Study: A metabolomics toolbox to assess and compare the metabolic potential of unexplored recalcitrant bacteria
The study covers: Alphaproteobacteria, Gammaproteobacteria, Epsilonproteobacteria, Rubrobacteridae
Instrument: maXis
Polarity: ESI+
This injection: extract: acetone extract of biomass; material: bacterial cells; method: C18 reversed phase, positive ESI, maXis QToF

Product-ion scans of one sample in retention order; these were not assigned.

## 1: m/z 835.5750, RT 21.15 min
551.303=1.1; 833.557=1.4; 835.574=100.0

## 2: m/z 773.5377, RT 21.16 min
90.976=0.7; 226.952=2.0; 362.927=0.6; 463.251=0.8; 773.538=100.0

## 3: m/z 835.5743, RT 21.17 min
551.303=0.9; 833.553=1.6; 835.575=100.0

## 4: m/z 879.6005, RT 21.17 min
595.329=1.3; 877.585=1.9; 879.601=100.0

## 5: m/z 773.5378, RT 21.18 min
226.952=1.4; 463.250=0.7; 773.537=100.0

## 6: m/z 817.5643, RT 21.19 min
507.277=0.8; 817.565=100.0

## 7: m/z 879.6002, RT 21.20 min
595.329=1.2; 877.574=1.6; 879.602=100.0

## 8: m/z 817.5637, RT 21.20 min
507.277=0.9; 579.299=0.5; 817.565=100.0

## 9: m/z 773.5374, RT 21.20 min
90.977=0.7; 226.951=1.4; 362.928=0.6; 773.538=100.0

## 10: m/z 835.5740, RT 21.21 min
90.977=0.9; 184.073=0.6; 226.952=0.9; 362.927=0.6; 430.914=0.6; 551.303=0.8; 833.541=10.0; 835.575=100.0

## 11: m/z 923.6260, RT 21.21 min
639.355=1.6; 921.608=2.1; 923.628=100.0

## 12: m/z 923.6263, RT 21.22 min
639.354=1.4; 921.599=2.3; 923.626=100.0

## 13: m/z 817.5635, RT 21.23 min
507.277=0.9; 817.564=100.0

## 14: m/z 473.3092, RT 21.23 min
311.295=0.9; 473.308=100.0

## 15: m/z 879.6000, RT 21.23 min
595.329=1.3; 877.566=8.6; 879.600=100.0

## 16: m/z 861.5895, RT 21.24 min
551.302=1.3; 623.325=0.5; 861.590=100.0

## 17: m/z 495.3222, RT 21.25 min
226.952=1.4; 311.296=1.0; 495.322=100.0

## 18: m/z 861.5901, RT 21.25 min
551.303=1.4; 623.326=0.6; 861.590=100.0

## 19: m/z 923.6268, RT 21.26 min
639.355=1.5; 640.360=0.5; 921.597=5.6; 923.627=100.0

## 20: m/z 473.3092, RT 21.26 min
311.294=1.5; 473.308=100.0

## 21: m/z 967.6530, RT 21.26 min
683.382=1.7; 684.381=0.7; 965.630=2.8; 967.652=100.0

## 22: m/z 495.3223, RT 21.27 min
226.952=0.9; 311.294=1.1; 495.321=100.0

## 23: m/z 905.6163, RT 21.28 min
226.951=0.6; 595.330=1.5; 667.350=0.5; 905.616=100.0

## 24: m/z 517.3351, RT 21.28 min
311.294=1.5; 486.314=0.6; 517.334=100.0

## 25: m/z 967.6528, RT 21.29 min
683.382=1.8; 684.384=0.6; 965.619=5.0; 967.653=100.0

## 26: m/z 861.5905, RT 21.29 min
551.304=1.0; 859.575=1.2; 861.589=100.0

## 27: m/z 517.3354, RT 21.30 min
311.295=2.1; 312.298=0.5; 486.316=0.5; 517.335=100.0

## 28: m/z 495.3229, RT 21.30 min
226.951=1.6; 311.295=1.6; 464.303=0.5; 495.322=100.0

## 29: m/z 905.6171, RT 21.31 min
90.977=1.0; 226.951=1.1; 362.927=0.8; 430.914=0.8; 595.328=1.0; 709.398=0.6; 903.599=0.8; 905.616=100.0

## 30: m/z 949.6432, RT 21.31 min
226.951=1.0; 639.355=1.7; 711.370=0.6; 947.628=1.1; 949.642=100.0

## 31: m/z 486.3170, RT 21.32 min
311.295=1.6; 486.316=100.0

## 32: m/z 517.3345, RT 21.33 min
311.295=2.4; 312.298=0.9; 486.315=1.0; 517.334=100.0

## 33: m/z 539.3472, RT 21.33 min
311.295=2.7; 312.299=0.6; 508.330=1.1; 539.348=100.0

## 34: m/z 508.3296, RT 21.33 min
311.295=2.6; 312.298=0.7; 337.308=0.6; 467.353=0.6; 508.329=100.0

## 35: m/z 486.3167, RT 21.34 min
486.316=100.0

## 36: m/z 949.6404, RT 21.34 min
226.951=0.6; 639.356=1.5; 640.360=0.6; 711.375=0.6; 947.621=1.0; 949.643=100.0

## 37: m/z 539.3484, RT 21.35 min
90.977=0.9; 311.296=2.5; 312.298=0.9; 508.328=1.2; 508.829=0.5; 539.347=100.0

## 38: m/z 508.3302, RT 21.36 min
311.296=0.9; 337.311=0.6; 467.350=1.2; 508.330=100.0

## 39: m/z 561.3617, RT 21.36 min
311.294=2.1; 312.299=1.1; 530.344=3.0; 530.846=1.2; 561.361=100.0

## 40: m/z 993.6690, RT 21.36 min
90.977=1.0; 226.952=1.3; 683.382=1.7; 991.652=0.8; 993.669=100.0

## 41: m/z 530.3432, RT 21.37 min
311.295=1.4; 337.310=1.3; 338.314=0.5; 530.342=100.0

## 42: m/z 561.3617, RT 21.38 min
311.295=3.4; 312.298=0.7; 530.343=3.7; 530.844=1.4; 561.361=100.0

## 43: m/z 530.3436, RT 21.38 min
311.296=1.1; 337.311=1.5; 338.315=0.5; 530.343=100.0

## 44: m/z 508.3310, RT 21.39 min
337.311=1.1; 338.313=0.5; 467.350=2.0; 508.330=100.0

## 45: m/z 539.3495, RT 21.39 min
90.977=2.6; 311.294=2.2; 312.298=0.6; 508.329=1.5; 508.830=0.6; 539.347=100.0

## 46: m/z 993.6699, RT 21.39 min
226.951=2.2; 683.385=2.3; 991.670=1.7; 993.670=100.0

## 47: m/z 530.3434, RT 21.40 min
311.294=0.5; 337.311=1.1; 530.343=100.0

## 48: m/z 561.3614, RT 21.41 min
311.294=2.6; 312.298=0.9; 530.343=3.3; 530.844=1.3; 561.361=100.0

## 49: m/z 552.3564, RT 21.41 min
311.295=1.4; 337.310=1.6; 338.313=0.6; 517.336=1.3; 517.836=0.9; 549.852=1.6; 550.354=1.1; 552.355=100.0

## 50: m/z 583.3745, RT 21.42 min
93.070=0.9; 105.070=1.1; 119.085=2.2; 121.101=1.0; 133.101=1.2; 135.117=0.9; 145.100=1.4; 167.107=1.2; 175.148=1.3; 226.952=1.0; 311.295=2.5; 552.354=6.2; 552.856=3.0; 583.373=100.0

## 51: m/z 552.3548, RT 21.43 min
311.296=0.9; 337.309=1.3; 549.853=2.9; 550.353=1.4; 552.355=100.0

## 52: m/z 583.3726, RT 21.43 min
93.070=1.6; 105.070=1.9; 107.085=1.6; 119.085=2.9; 121.101=1.7; 133.101=2.2; 145.101=2.0; 167.108=2.4; 173.133=1.6; 175.148=2.2; 311.294=2.5; 552.355=4.8; 552.857=2.3; 583.373=100.0

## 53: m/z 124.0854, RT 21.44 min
64.926=1.1; 77.039=1.1; 79.054=1.0; 82.065=1.2; 83.060=4.6; 106.065=2.1; 107.072=1.2; 122.096=21.5; 124.087=100.0

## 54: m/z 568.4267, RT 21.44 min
93.070=50.4; 105.070=76.3; 107.086=47.6; 119.086=100.0; 131.086=47.2; 133.102=47.7; 145.101=63.6; 157.101=41.9; 173.133=42.7; 175.149=52.1; 197.133=41.9; 209.132=41.4; 226.952=58.9; 476.365=62.0

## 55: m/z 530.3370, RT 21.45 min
337.311=1.0; 527.838=2.9; 528.340=2.3; 530.343=100.0

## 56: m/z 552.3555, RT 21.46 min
337.310=1.8; 549.851=3.0; 550.354=1.5; 550.629=0.7; 550.854=0.7; 552.355=100.0

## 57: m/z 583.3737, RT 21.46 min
93.070=4.3; 105.070=2.5; 119.085=5.0; 121.101=4.2; 133.100=2.5; 145.101=3.9; 159.117=2.6; 167.107=4.8; 175.149=3.5; 197.132=2.8; 311.295=2.4; 552.356=5.5; 552.857=2.5; 583.373=100.0

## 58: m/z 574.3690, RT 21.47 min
337.310=1.6; 539.347=1.0; 571.866=2.7; 572.364=1.8; 574.369=100.0

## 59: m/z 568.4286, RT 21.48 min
91.055=41.1; 93.070=39.4; 105.070=52.1; 119.086=100.0; 133.101=56.2; 145.102=63.9; 157.102=40.6; 159.117=45.4; 171.117=38.8; 173.133=41.3; 175.149=58.1; 209.133=49.9; 226.952=60.1; 476.365=53.9

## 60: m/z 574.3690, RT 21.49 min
337.312=1.1; 571.866=1.1; 572.366=1.1; 574.369=100.0

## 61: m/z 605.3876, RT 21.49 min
311.295=2.4; 574.370=9.2; 574.870=4.4; 605.387=100.0

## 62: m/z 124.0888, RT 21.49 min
62.929=1.2; 64.927=1.9; 77.038=1.1; 79.054=1.3; 82.065=1.3; 83.060=5.0; 106.065=1.8; 122.097=23.8; 124.087=100.0

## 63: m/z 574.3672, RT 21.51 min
337.312=1.6; 441.298=1.0; 574.369=100.0

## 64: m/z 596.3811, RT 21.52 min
595.378=3.5; 596.381=100.0

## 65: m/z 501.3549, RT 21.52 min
90.977=10.5; 158.964=9.3; 226.952=28.8; 501.355=100.0

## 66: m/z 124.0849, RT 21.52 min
62.929=1.5; 64.927=1.2; 77.039=1.3; 79.054=1.2; 82.065=1.4; 83.060=6.0; 106.065=2.5; 107.073=2.1; 122.097=26.6; 124.087=100.0

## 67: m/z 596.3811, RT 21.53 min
256.963=1.1; 337.309=1.7; 596.382=100.0

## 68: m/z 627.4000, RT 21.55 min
596.382=14.3; 596.883=5.6; 627.402=100.0

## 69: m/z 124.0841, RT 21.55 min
64.927=2.0; 77.038=1.5; 79.055=1.3; 82.065=1.3; 83.061=4.7; 106.066=1.5; 122.097=24.0; 124.087=100.0

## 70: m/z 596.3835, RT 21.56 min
226.952=1.4; 256.964=1.5; 594.382=1.3; 596.383=100.0

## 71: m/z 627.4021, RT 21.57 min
197.079=2.8; 596.381=11.0; 596.882=4.8; 627.401=100.0

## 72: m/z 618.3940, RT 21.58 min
616.396=2.5; 618.397=100.0

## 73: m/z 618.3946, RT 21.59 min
616.400=4.1; 618.396=100.0

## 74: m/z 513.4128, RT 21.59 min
513.412=100.0

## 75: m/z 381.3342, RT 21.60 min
379.319=11.3; 381.334=100.0

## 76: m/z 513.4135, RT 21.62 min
226.953=3.2; 513.413=100.0

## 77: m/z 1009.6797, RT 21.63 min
226.952=5.8; 808.580=4.7; 1009.677=100.0

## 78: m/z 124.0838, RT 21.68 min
62.929=1.0; 64.927=1.6; 77.038=1.3; 79.054=1.4; 82.065=2.0; 83.060=6.7; 106.065=2.1; 107.073=1.7; 122.097=26.6; 124.087=100.0

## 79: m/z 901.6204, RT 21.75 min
90.976=2.2; 226.951=2.2; 700.454=2.8; 901.621=100.0

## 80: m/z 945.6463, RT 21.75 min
90.976=3.0; 226.950=3.0; 674.436=6.4; 945.647=100.0

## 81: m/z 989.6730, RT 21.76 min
90.977=4.4; 226.951=3.6; 989.672=100.0

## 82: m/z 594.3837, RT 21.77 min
593.376=3.0; 593.880=3.3; 594.384=100.0

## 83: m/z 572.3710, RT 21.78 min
571.359=3.6; 571.454=10.9; 572.370=100.0; 572.456=6.3

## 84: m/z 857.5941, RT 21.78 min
90.976=4.8; 226.951=6.3; 857.593=100.0

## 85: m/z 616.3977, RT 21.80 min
199.132=2.6; 616.396=100.0

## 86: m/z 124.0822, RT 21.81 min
64.927=4.2; 77.037=5.1; 79.054=5.7; 82.065=6.1; 83.060=25.6; 106.065=12.4; 107.072=4.3; 122.096=100.0

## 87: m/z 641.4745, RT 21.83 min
211.094=10.5; 638.912=20.5; 639.412=19.3; 639.916=6.9; 641.474=100.0

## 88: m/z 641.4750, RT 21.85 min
211.094=8.7; 610.402=6.2; 638.910=17.2; 639.410=19.4; 639.911=11.0; 641.473=100.0

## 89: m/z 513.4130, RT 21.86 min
226.951=3.2; 513.411=100.0

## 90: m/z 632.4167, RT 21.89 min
90.977=22.6; 158.964=6.2; 226.951=62.0; 294.939=6.3; 362.928=13.1; 430.914=5.6; 597.394=4.5; 629.921=7.6; 630.423=8.1; 632.417=100.0

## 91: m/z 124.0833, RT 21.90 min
62.929=1.0; 64.927=1.9; 77.039=1.3; 82.065=1.4; 83.060=6.0; 106.065=2.0; 107.073=1.1; 122.097=22.7; 124.087=100.0
